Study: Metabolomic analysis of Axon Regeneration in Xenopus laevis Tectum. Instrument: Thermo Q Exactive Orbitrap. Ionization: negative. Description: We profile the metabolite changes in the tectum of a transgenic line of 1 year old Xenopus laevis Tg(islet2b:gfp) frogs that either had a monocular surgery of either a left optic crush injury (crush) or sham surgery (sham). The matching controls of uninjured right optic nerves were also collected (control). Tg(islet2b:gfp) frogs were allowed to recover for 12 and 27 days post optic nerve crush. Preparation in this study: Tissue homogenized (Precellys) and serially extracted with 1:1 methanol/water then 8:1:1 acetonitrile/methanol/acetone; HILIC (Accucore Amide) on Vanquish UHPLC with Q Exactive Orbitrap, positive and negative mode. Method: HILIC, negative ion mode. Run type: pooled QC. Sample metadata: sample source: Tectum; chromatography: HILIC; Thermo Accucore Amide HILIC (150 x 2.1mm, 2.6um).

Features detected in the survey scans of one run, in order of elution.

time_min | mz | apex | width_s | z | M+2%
14.58 | 134.8639 | 6.5e4 | 5 | - | -
14.58 | 134.8650 | 4.2e4 | 6 | - | -
14.58 | 219.8551 | 2.8e4 | 5 | - | -
14.58 | 221.8003 | 9.1e3 | 8 | - | -
14.58 | 214.8797 | 5.6e3 | 17 | - | -
14.58 | 262.9763 | 4.2e3 | 9 | - | -
14.60 | 129.9748 | 3.6e4 | 7 | - | -
14.60 | 188.8606 | 2.0e4 | 3 | - | -
14.60 | 162.9391 | 4.9e3 | 14 | - | -
14.60 | 145.9488 | 4.1e3 | 14 | - | -
14.60 | 135.9199 | 3.6e3 | 12 | - | -
14.60 | 199.8094 | 3.4e3 | 10 | - | -
14.62 | 129.9748 | 1.1e4 | 4 | - | -
14.65 | 162.8384 | 3.0e4 | 9 | - | -
14.70 | 80.9736 | 6.9e4 | 7 | - | -
14.70 | 193.8151 | 3.4e4 | 9 | - | -
14.70 | 85.9983 | 9.7e3 | 5 | - | -
14.72 | 105.0182 | 5.5e4 | 4 | - | -
14.72 | 107.9927 | 5.4e4 | 3 | - | -
14.72 | 92.0058 | 1.7e4 | 4 | - | -
14.72 | 84.9499 | 1.2e4 | 4 | - | -
14.72 | 92.9268 | 8.6e3 | 4 | - | -
14.72 | 93.0067 | 8.3e3 | 5 | - | -
14.72 | 122.0084 | 4.1e3 | 5 | - | -
14.77 | 164.8352 | 6.2e3 | 5 | - | -
14.81 | 187.8604 | 1.2e4 | 8 | - | -
14.83 | 80.9736 | 8.5e4 | 6 | - | -
14.83 | 107.9927 | 6.1e4 | 3 | - | -
14.83 | 84.9499 | 1.7e4 | 4 | - | -
14.83 | 94.9893 | 6.1e3 | 4 | - | -
14.88 | 193.8151 | 4.7e4 | 4 | - | -
14.88 | 162.8382 | 3.8e4 | 10 | - | -
14.88 | 197.8023 | 7.7e3 | 8 | - | -
14.91 | 105.0181 | 1.0e5 | 7 | - | -
14.91 | 107.9927 | 9.7e4 | 3 | - | -
14.91 | 119.9459 | 8.7e4 | 6 | - | -
14.91 | 193.8150 | 6.8e4 | 7 | - | -
14.91 | 160.8411 | 5.0e4 | 8 | - | -
14.91 | 92.0058 | 3.0e4 | 4 | - | -
14.91 | 196.8109 | 2.3e4 | 10 | - | -
14.91 | 180.9724 | 1.9e4 | 7 | - | -
14.91 | 128.9585 | 1.9e4 | 4 | - | -
14.91 | 187.8604 | 1.8e4 | 7 | - | -
14.91 | 164.8352 | 1.4e4 | 10 | - | -
14.91 | 94.9239 | 1.2e4 | 7 | - | -
14.91 | 93.0067 | 1.0e4 | 8 | - | -
14.91 | 127.8963 | 8.0e3 | 8 | - | -
14.91 | 220.8140 | 7.1e3 | 9 | - | -
14.96 | 107.9927 | 5.7e4 | 5 | - | -
14.96 | 102.9556 | 2.3e4 | 7 | - | -
14.96 | 84.9499 | 1.8e4 | 5 | - | -
14.96 | 85.9983 | 1.7e4 | 13 | - | -
14.96 | 92.9268 | 1.7e4 | 7 | - | -
14.96 | 94.9893 | 7.6e3 | 7 | - | -
14.98 | 136.8907 | 5.9e3 | 13 | - | -
14.98 | 98.9478 | 3.3e3 | 4 | - | -
